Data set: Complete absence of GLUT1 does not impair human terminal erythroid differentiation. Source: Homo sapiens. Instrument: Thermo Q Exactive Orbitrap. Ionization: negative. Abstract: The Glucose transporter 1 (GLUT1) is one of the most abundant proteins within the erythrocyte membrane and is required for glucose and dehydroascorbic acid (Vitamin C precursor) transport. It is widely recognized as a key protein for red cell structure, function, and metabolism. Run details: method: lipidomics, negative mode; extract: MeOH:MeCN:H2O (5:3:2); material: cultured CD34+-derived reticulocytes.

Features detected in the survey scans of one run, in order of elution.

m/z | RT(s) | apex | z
192.1023 | 2 | 7.7e3 | -
141.0538 | 3 | 1.1e4 | -
215.1396 | 3 | 9.8e3 | -
179.1181 | 3 | 9.4e3 | -
197.0816 | 4 | 9.9e3 | -
184.9849 | 4 | 9.3e3 | -
194.1292 | 4 | 8.1e3 | -
206.9419 | 4 | 8.8e3 | -
894.1557 | 4 | 8.7e3 | -
142.0399 | 4 | 8.3e3 | -
163.0503 | 4 | 8.0e3 | -
209.1039 | 4 | 1.1e4 | -
141.0543 | 4 | 1.1e4 | -
257.1400 | 4 | 9.0e3 | -
200.0823 | 5 | 1.1e4 | -
156.0768 | 5 | 1.1e4 | -
191.1280 | 5 | 9.7e3 | -
235.9609 | 5 | 7.5e3 | -
233.1406 | 5 | 9.4e3 | -
175.1331 | 6 | 1.0e4 | -
281.1506 | 6 | 1.0e4 | -
211.9187 | 6 | 1.1e4 | -
265.1306 | 6 | 9.8e3 | -
221.1542 | 7 | 9.6e3 | -
218.9987 | 7 | 1.1e4 | -
230.1042 | 7 | 9.7e3 | -
201.1490 | 7 | 8.8e3 | -
141.0540 | 8 | 1.2e4 | -
237.9739 | 8 | 1.0e4 | -
200.1286 | 8 | 9.3e3 | -
894.1566 | 8 | 1.2e4 | -
158.0893 | 8 | 1.0e4 | -
876.1471 | 9 | 1.4e4 | -
207.0881 | 9 | 1.1e4 | -
222.0881 | 9 | 8.3e3 | -
151.0390 | 9 | 8.2e3 | -
150.0743 | 10 | 9.6e3 | -
221.1542 | 10 | 9.5e3 | -
256.1199 | 10 | 8.3e3 | -
263.1653 | 10 | 8.1e3 | -
1115.2136 | 10 | 1.1e4 | -
141.0545 | 10 | 1.1e4 | -
159.0554 | 10 | 9.9e3 | -
177.9076 | 10 | 9.9e3 | -
227.0929 | 10 | 9.2e3 | -
162.0186 | 10 | 8.9e3 | -
817.1575 | 10 | 8.5e3 | -
249.8917 | 11 | 8.2e3 | -
218.9579 | 11 | 9.3e3 | -
201.8584 | 11 | 1.1e4 | -
172.0009 | 17 | 2.2e5 | -
510.8770 | 18 | 2.0e5 | -
325.0422 | 18 | 1.7e5 | -
560.9140 | 18 | 1.6e5 | -
406.8930 | 18 | 1.6e5 | -
360.9892 | 19 | 2.2e5 | -
376.9632 | 19 | 1.8e5 | -
263.0126 | 19 | 1.6e5 | -
543.9445 | 19 | 1.5e5 | -
458.9665 | 19 | 1.4e5 | -
278.9865 | 19 | 1.3e5 | -
345.0158 | 19 | 1.3e5 | -
178.0977 | 21 | 1.4e5 | -
173.1174 | 21 | 1.1e5 | -
181.0085 | 21 | 9.5e4 | -
225.1492 | 22 | 1.6e5 | -
243.1601 | 22 | 8.2e4 | -
283.0286 | 22 | 8.0e4 | -
611.1448 | 22 | 6.9e4 | -
317.9765 | 22 | 6.2e4 | -
430.9831 | 22 | 4.9e4 | -
425.1641 | 23 | 1.5e5 | -
315.0989 | 23 | 1.2e5 | -
335.0895 | 23 | 1.0e5 | -
199.1333 | 23 | 1.0e5 | -
359.0799 | 23 | 6.9e4 | -
271.9985 | 23 | 6.7e4 | -
299.0066 | 23 | 6.5e4 | -
166.0976 | 23 | 4.5e4 | -
193.0975 | 23 | 4.0e4 | -
365.0315 | 23 | 3.6e4 | -
265.9554 | 23 | 3.1e4 | -
211.1334 | 23 | 1.8e5 | -
140.0705 | 23 | 8.1e4 | -
131.0814 | 23 | 7.9e4 | -
343.1057 | 23 | 7.0e4 | -
181.0974 | 23 | 6.5e4 | -
307.1549 | 23 | 5.5e4 | -
154.0862 | 23 | 5.5e4 | -
241.0730 | 23 | 5.4e4 | -
135.0439 | 23 | 5.3e4 | -
165.0660 | 23 | 4.7e4 | -
347.0400 | 23 | 4.4e4 | -
208.1086 | 23 | 4.0e4 | -
246.9397 | 23 | 3.6e4 | -
193.0863 | 23 | 3.6e4 | -
210.1242 | 23 | 3.0e4 | -
307.9582 | 23 | 2.9e4 | -
322.0690 | 24 | 7.3e4 | -
141.0908 | 24 | 6.6e4 | -
163.0867 | 24 | 5.9e4 | -
194.0451 | 24 | 5.7e4 | -
265.1807 | 24 | 4.7e4 | -
351.0635 | 24 | 4.2e4 | -
311.0443 | 24 | 3.9e4 | -
141.0657 | 24 | 3.0e4 | -
399.9797 | 24 | 2.7e4 | -
252.0739 | 25 | 3.3e4 | -
261.0283 | 25 | 2.2e4 | -
163.0754 | 25 | 4.7e4 | -
267.0656 | 26 | 1.9e5 | -
136.0392 | 26 | 1.4e5 | -
270.0031 | 26 | 1.4e5 | -
223.0753 | 26 | 1.1e5 | -
273.1166 | 26 | 7.4e4 | -
354.0614 | 26 | 7.2e4 | -
211.0943 | 26 | 7.2e4 | -
195.1384 | 26 | 5.6e4 | -
152.0342 | 26 | 5.4e4 | -
212.1036 | 26 | 4.1e4 | -
188.0822 | 26 | 3.0e4 | -
222.0767 | 26 | 2.7e4 | -
218.9857 | 26 | 2.7e4 | -
189.0386 | 26 | 2.5e4 | -
165.1024 | 26 | 2.3e4 | -
154.0498 | 26 | 2.0e4 | -
158.9380 | 26 | 1.2e5 | -
213.0947 | 26 | 7.4e4 | -
269.0812 | 26 | 7.2e4 | -
192.9579 | 26 | 5.2e4 | -
325.1658 | 26 | 4.4e4 | -
209.0596 | 26 | 3.3e4 | -
141.1900 | 26 | 3.2e4 | -
241.0115 | 26 | 2.4e4 | -
253.1444 | 27 | 1.7e5 | 1
251.1288 | 27 | 9.1e4 | -
210.9308 | 27 | 4.3e4 | -
207.1385 | 27 | 4.1e4 | -
236.7093 | 27 | 3.1e4 | -
167.0703 | 27 | 1.8e4 | -
239.0704 | 27 | 5.0e4 | -
174.0011 | 27 | 2.5e4 | -
138.0660 | 27 | 1.9e4 | -
205.0648 | 27 | 1.9e4 | -
173.0813 | 27 | 1.8e4 | -
169.0860 | 28 | 9.4e4 | -
155.0702 | 28 | 4.7e4 | -
316.9788 | 28 | 4.2e4 | -
251.1649 | 28 | 3.4e4 | -
132.8666 | 28 | 3.0e4 | -
281.0741 | 28 | 2.4e4 | -
231.1348 | 28 | 2.0e4 | -
215.1103 | 28 | 2.1e5 | 1
165.0398 | 28 | 2.1e5 | -
209.1541 | 28 | 1.8e5 | 1
149.0084 | 28 | 1.2e5 | -
243.0999 | 28 | 1.2e5 | -
177.1276 | 28 | 9.2e4 | -
341.0770 | 28 | 9.1e4 | -
149.0960 | 28 | 8.9e4 | -
197.0996 | 28 | 8.2e4 | -
279.0768 | 28 | 6.4e4 | -
147.0471 | 28 | 6.0e4 | -
315.2287 | 28 | 5.2e4 | -
275.1323 | 28 | 4.8e4 | -
175.1118 | 28 | 3.8e4 | -
206.9054 | 28 | 2.1e4 | -
223.0390 | 28 | 1.9e4 | -
219.0441 | 28 | 1.7e4 | -
213.9258 | 28 | 2.9e4 | -
333.0739 | 28 | 2.7e4 | -
267.1603 | 28 | 2.5e4 | -
151.0389 | 29 | 1.0e5 | -
241.1443 | 29 | 9.9e4 | -
211.9287 | 29 | 8.1e4 | -
180.9226 | 29 | 5.6e4 | -
277.0735 | 29 | 2.5e4 | -
267.1140 | 29 | 2.4e4 | -
146.0236 | 29 | 1.4e4 | -
367.1054 | 29 | 7.5e4 | -
138.0184 | 29 | 6.5e4 | -
176.9800 | 29 | 4.5e4 | -
182.9205 | 29 | 3.6e4 | -
257.1757 | 29 | 2.9e4 | -
134.8638 | 29 | 2.3e4 | -
212.9270 | 29 | 2.2e4 | -
245.1058 | 29 | 2.2e4 | -
298.0474 | 29 | 2.0e4 | -
228.1236 | 29 | 1.9e4 | -
168.0657 | 29 | 1.7e4 | -
583.3601 | 30 | 9.1e4 | 1
250.1196 | 30 | 2.4e4 | -
351.1791 | 30 | 2.3e4 | -
149.0597 | 30 | 2.0e4 | -
177.0912 | 30 | 1.6e5 | -
219.1022 | 30 | 3.3e4 | -
180.1133 | 30 | 1.6e4 | -
204.9398 | 30 | 1.5e4 | -
226.1194 | 30 | 1.5e4 | -
199.1081 | 30 | 1.4e4 | -
